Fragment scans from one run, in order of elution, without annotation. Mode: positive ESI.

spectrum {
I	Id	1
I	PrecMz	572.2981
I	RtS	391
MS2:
(98.987 : 50)
(104.105 : 42)
(117.064 : 51)
(131.084 : 102)
(133.065 : 42)
(137.075 : 42)
(144.100 : 44)
(145.104 : 52)
(159.121 : 48)
(173.023 : 58)
(181.119 : 44)
(183.024 : 46)
(184.074 : 999)
(185.077 : 143)
(313.272 : 168)
(314.274 : 75)
(316.038 : 43)
(409.094 : 61)
}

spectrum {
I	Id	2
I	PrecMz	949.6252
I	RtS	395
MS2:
(85.031 : 30)
(160.081 : 28)
(184.073 : 999)
(185.077 : 53)
(303.103 : 29)
(313.272 : 116)
(339.241 : 28)
(393.243 : 27)
(436.280 : 55)
(454.291 : 75)
(476.278 : 31)
(496.340 : 515)
(497.343 : 183)
(498.255 : 88)
(498.347 : 96)
(499.363 : 35)
(506.833 : 29)
(629.376 : 29)
}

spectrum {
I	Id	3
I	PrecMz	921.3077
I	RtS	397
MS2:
(104.051 : 32)
(144.121 : 29)
(157.133 : 30)
(160.096 : 62)
(192.904 : 33)
(204.095 : 32)
(211.206 : 37)
(252.238 : 31)
(256.129 : 62)
(282.278 : 999)
(283.239 : 39)
(283.282 : 247)
(299.143 : 40)
(300.286 : 139)
(301.295 : 45)
(302.294 : 50)
(477.271 : 43)
(584.181 : 38)
(890.499 : 38)
}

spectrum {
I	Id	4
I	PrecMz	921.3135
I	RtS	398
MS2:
(131.068 : 56)
(132.079 : 43)
(147.076 : 34)
(159.101 : 79)
(184.075 : 53)
(211.207 : 52)
(215.140 : 43)
(219.044 : 42)
(242.091 : 38)
(253.119 : 45)
(265.251 : 36)
(282.232 : 54)
(282.277 : 999)
(283.280 : 379)
(300.293 : 115)
(908.544 : 46)
}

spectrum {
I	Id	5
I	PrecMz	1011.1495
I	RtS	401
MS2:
(104.105 : 485)
(184.075 : 54)
(261.089 : 49)
(459.258 : 62)
(496.340 : 492)
(497.344 : 75)
(498.338 : 53)
(510.358 : 47)
(518.324 : 999)
(519.273 : 46)
(519.318 : 202)
(599.442 : 54)
}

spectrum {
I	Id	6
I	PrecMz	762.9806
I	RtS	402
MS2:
(104.106 : 128)
(129.102 : 24)
(131.068 : 33)
(184.073 : 999)
(185.076 : 72)
(459.250 : 26)
(496.325 : 35)
(518.328 : 79)
(759.580 : 55)
(760.582 : 252)
}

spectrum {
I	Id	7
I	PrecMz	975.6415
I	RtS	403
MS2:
(86.100 : 31)
(104.103 : 42)
(105.111 : 68)
(184.076 : 239)
(201.122 : 32)
(214.128 : 25)
(292.105 : 29)
(478.329 : 43)
(496.340 : 999)
(497.337 : 197)
(498.351 : 46)
(502.308 : 31)
(522.362 : 51)
}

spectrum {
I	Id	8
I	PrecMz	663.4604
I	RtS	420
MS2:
(142.979 : 50)
(165.046 : 49)
(270.909 : 54)
(304.237 : 46)
(325.216 : 339)
(326.219 : 47)
(343.160 : 41)
(343.223 : 999)
(344.225 : 261)
(345.234 : 71)
(521.247 : 51)
(621.920 : 54)
(622.025 : 149)
(627.242 : 43)
}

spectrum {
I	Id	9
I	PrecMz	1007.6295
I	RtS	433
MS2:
(216.064 : 42)
(310.311 : 40)
(341.302 : 428)
(342.307 : 56)
(421.275 : 64)
(422.270 : 21)
(464.316 : 149)
(465.318 : 53)
(482.220 : 34)
(482.323 : 999)
(483.324 : 224)
(484.324 : 48)
(508.304 : 30)
(526.288 : 74)
(526.321 : 64)
(527.299 : 39)
}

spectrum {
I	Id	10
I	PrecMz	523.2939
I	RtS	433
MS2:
(88.041 : 29)
(106.050 : 27)
(155.009 : 175)
(173.021 : 96)
(184.074 : 138)
(260.052 : 26)
(267.267 : 46)
(341.304 : 999)
(342.308 : 64)
(354.300 : 112)
(421.272 : 122)
}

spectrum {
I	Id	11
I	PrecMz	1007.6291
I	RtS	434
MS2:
(184.077 : 119)
(186.078 : 46)
(341.304 : 351)
(342.311 : 49)
(421.270 : 107)
(464.312 : 373)
(465.321 : 49)
(482.261 : 69)
(482.325 : 999)
(483.327 : 250)
(484.333 : 56)
(508.314 : 46)
(524.362 : 171)
(525.364 : 37)
(526.314 : 104)
(644.021 : 39)
}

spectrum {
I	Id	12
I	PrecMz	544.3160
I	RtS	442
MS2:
(104.104 : 999)
(105.107 : 51)
(124.996 : 28)
(146.978 : 83)
(172.952 : 35)
(180.950 : 27)
(184.077 : 71)
(207.993 : 58)
(240.108 : 37)
(341.301 : 73)
(364.973 : 34)
(443.255 : 30)
(460.221 : 28)
(461.283 : 34)
(477.235 : 72)
(487.286 : 874)
(488.289 : 267)
(506.299 : 41)
(506.356 : 82)
(507.356 : 38)
(524.381 : 44)
(534.251 : 39)
}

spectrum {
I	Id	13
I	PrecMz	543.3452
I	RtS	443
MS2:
(86.095 : 52)
(104.106 : 920)
(105.109 : 22)
(126.007 : 26)
(146.981 : 78)
(184.074 : 35)
(240.095 : 40)
(334.957 : 35)
(341.311 : 84)
(465.226 : 22)
(477.224 : 75)
(487.166 : 21)
(487.278 : 999)
(488.284 : 66)
(495.238 : 51)
(503.246 : 27)
(506.304 : 23)
(506.361 : 96)
(507.379 : 32)
(514.816 : 23)
(524.372 : 45)
(534.219 : 23)
}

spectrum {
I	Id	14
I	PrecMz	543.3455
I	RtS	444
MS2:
(95.086 : 47)
(104.106 : 583)
(105.112 : 41)
(184.072 : 81)
(244.085 : 38)
(341.301 : 70)
(342.317 : 44)
(443.260 : 39)
(459.220 : 37)
(477.225 : 89)
(487.278 : 999)
(506.361 : 62)
(524.358 : 54)
(534.269 : 42)
}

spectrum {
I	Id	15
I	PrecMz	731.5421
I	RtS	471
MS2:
(184.073 : 999)
(185.073 : 21)
(377.265 : 331)
(378.271 : 110)
}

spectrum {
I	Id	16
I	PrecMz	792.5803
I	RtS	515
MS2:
(95.085 : 25)
(105.066 : 25)
(121.103 : 36)
(124.998 : 29)
(155.009 : 45)
(184.073 : 999)
(185.072 : 101)
(186.081 : 40)
(189.164 : 29)
(265.250 : 31)
(339.255 : 24)
(339.284 : 39)
(385.264 : 36)
(425.154 : 24)
(603.537 : 41)
(604.531 : 60)
(605.546 : 85)
(606.549 : 29)
(625.519 : 24)
(649.521 : 198)
(650.519 : 100)
(651.508 : 35)
}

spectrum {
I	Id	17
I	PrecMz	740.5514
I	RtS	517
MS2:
(83.086 : 54)
(106.070 : 57)
(124.996 : 51)
(135.114 : 52)
(160.119 : 63)
(167.141 : 57)
(175.093 : 56)
(184.074 : 999)
(185.078 : 66)
(266.260 : 47)
(309.279 : 458)
(310.166 : 56)
(310.282 : 125)
(597.485 : 82)
(598.512 : 47)
}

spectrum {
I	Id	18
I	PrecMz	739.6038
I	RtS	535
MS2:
(105.113 : 32)
(184.073 : 351)
(185.072 : 51)
(267.265 : 30)
(379.289 : 32)
(381.299 : 999)
(382.299 : 211)
(484.327 : 33)
(597.498 : 37)
}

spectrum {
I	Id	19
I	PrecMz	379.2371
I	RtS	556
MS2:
(236.291 : 51)
(251.082 : 999)
(252.085 : 320)
(261.094 : 70)
(264.140 : 67)
(308.148 : 130)
}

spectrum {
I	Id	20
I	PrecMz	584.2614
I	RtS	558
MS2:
(111.080 : 28)
(157.103 : 26)
(224.100 : 26)
(227.118 : 74)
(268.123 : 69)
(269.101 : 47)
(270.107 : 38)
(271.097 : 33)
(271.147 : 57)
(285.138 : 34)
(286.130 : 295)
(287.133 : 37)
(297.127 : 28)
(299.139 : 999)
(300.143 : 240)
(301.143 : 27)
(351.959 : 26)
(397.367 : 58)
(450.157 : 27)
(462.201 : 26)
(511.245 : 29)
(584.260 : 54)
}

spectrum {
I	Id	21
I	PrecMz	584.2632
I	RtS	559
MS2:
(211.084 : 29)
(213.107 : 34)
(224.108 : 31)
(225.101 : 28)
(226.109 : 50)
(227.117 : 99)
(257.122 : 31)
(269.103 : 74)
(271.101 : 26)
(271.148 : 59)
(272.109 : 46)
(285.122 : 32)
(286.129 : 232)
(287.136 : 91)
(288.127 : 25)
(299.139 : 999)
(300.143 : 142)
(301.142 : 22)
(525.252 : 26)
(558.008 : 26)
(569.240 : 25)
(584.262 : 29)
}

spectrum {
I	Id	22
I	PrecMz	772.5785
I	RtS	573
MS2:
(93.019 : 48)
(97.063 : 48)
(107.084 : 50)
(120.967 : 75)
(145.998 : 54)
(163.997 : 79)
(165.109 : 51)
(165.164 : 52)
(184.013 : 50)
(184.073 : 999)
(185.076 : 126)
(196.012 : 52)
(210.968 : 54)
(338.275 : 55)
(339.300 : 57)
(385.280 : 125)
(627.530 : 79)
(630.459 : 53)
(727.475 : 52)
(728.478 : 74)
(770.511 : 59)
(770.594 : 50)
}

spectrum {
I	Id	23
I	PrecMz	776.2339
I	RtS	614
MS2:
(167.055 : 109)
(184.072 : 189)
(223.062 : 576)
(225.045 : 92)
(281.050 : 115)
(285.011 : 94)
(297.080 : 143)
(299.061 : 276)
(300.060 : 155)
(341.015 : 95)
(355.069 : 999)
(356.070 : 201)
(357.070 : 175)
(359.028 : 292)
(360.030 : 65)
(371.103 : 333)
(372.105 : 63)
(385.272 : 143)
(386.280 : 87)
(429.081 : 131)
(430.084 : 73)
(445.133 : 53)
}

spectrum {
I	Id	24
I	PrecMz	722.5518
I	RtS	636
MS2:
(95.085 : 53)
(148.994 : 56)
(166.995 : 50)
(183.045 : 52)
(184.075 : 289)
(253.148 : 68)
(255.143 : 55)
(495.271 : 63)
(496.264 : 51)
(542.500 : 66)
(551.349 : 60)
(575.512 : 56)
(577.515 : 55)
(591.479 : 49)
(663.468 : 85)
(722.550 : 999)
}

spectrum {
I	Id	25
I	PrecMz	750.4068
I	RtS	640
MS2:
(93.071 : 50)
(97.103 : 47)
(148.968 : 41)
(155.010 : 46)
(175.147 : 38)
(184.072 : 179)
(187.155 : 44)
(385.278 : 153)
(386.276 : 86)
(387.281 : 47)
(469.286 : 39)
(601.520 : 39)
(606.549 : 44)
(607.518 : 44)
(709.264 : 42)
(709.380 : 999)
(710.383 : 559)
(711.379 : 558)
(711.467 : 42)
(712.379 : 195)
(750.400 : 60)
}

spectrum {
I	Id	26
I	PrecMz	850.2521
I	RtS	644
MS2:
(223.063 : 404)
(224.064 : 96)
(281.050 : 200)
(283.994 : 106)
(285.005 : 220)
(297.082 : 206)
(299.059 : 502)
(341.015 : 155)
(355.069 : 999)
(356.070 : 381)
(357.068 : 324)
(359.023 : 438)
(360.027 : 149)
(361.030 : 118)
(371.103 : 460)
(372.096 : 255)
(373.085 : 151)
(415.029 : 92)
(429.086 : 294)
(430.079 : 128)
(431.084 : 96)
(445.114 : 198)
}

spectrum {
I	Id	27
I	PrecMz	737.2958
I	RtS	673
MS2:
(142.938 : 72)
(164.920 : 142)
(167.156 : 64)
(184.073 : 999)
(185.073 : 53)
(203.938 : 55)
(253.137 : 65)
(434.934 : 54)
(457.257 : 108)
(569.370 : 261)
(570.366 : 129)
(607.512 : 68)
(735.636 : 54)
}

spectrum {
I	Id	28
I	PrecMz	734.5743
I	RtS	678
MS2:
(164.907 : 105)
(164.924 : 112)
(184.072 : 999)
(202.897 : 74)
(254.824 : 55)
(298.185 : 63)
}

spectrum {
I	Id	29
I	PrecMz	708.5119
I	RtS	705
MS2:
(164.922 : 33)
(439.201 : 90)
(440.212 : 21)
(495.266 : 508)
(496.225 : 23)
(496.273 : 195)
(551.209 : 31)
(551.241 : 33)
(551.331 : 999)
(552.336 : 350)
(553.332 : 93)
(607.391 : 639)
(608.392 : 260)
(609.397 : 72)
(663.453 : 359)
(664.458 : 171)
(665.468 : 48)
}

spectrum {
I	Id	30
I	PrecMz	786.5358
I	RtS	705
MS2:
(119.095 : 41)
(123.089 : 113)
(124.086 : 999)
(125.088 : 172)
(126.086 : 64)
(129.117 : 46)
(143.089 : 48)
(146.983 : 42)
(164.922 : 74)
(184.074 : 651)
(185.076 : 108)
(388.239 : 48)
(495.270 : 69)
(551.332 : 139)
(552.333 : 70)
(607.391 : 188)
(608.361 : 43)
(608.410 : 52)
(663.461 : 171)
(664.470 : 43)
}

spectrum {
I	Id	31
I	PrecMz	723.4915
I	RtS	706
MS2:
(184.072 : 54)
(254.827 : 38)
(361.258 : 35)
(495.273 : 176)
(496.273 : 62)
(551.337 : 233)
(552.336 : 107)
(553.340 : 38)
(569.406 : 33)
(607.392 : 216)
(608.400 : 88)
(639.508 : 38)
(640.493 : 43)
(663.460 : 205)
(664.471 : 58)
(685.437 : 999)
(686.436 : 368)
}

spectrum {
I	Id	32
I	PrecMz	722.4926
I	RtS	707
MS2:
(184.069 : 61)
(266.856 : 43)
(351.049 : 43)
(439.212 : 94)
(440.220 : 63)
(495.271 : 360)
(496.262 : 106)
(497.284 : 66)
(551.325 : 271)
(552.326 : 142)
(600.952 : 47)
(607.310 : 44)
(607.393 : 460)
(608.405 : 88)
(609.370 : 47)
(609.414 : 46)
(639.478 : 43)
(663.466 : 150)
(664.465 : 103)
(685.435 : 999)
(686.440 : 80)
}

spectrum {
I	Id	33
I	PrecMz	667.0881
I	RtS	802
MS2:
(284.880 : 20)
(415.975 : 26)
(477.989 : 32)
(540.008 : 112)
(558.003 : 21)
(621.920 : 39)
(622.029 : 999)
(623.029 : 161)
(624.035 : 23)
}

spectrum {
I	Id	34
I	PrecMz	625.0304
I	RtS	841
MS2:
(393.970 : 30)
(415.970 : 25)
(455.986 : 44)
(475.992 : 28)
(477.987 : 52)
(540.004 : 147)
(541.004 : 31)
(558.015 : 36)
(622.027 : 999)
(623.026 : 271)
}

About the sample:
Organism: Mus musculus
MS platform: maXis
This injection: health: healthy; material: esophagus; method: C18 reverse phase, ESI positive, maXis Impact HD; background: antibiotic treated (ampicillin, vancomycin, neomycin, metronidazole); extract: methanol-water (7:3); treatment: vehicle gavage
Data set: Antibiotic Mice All Tissue
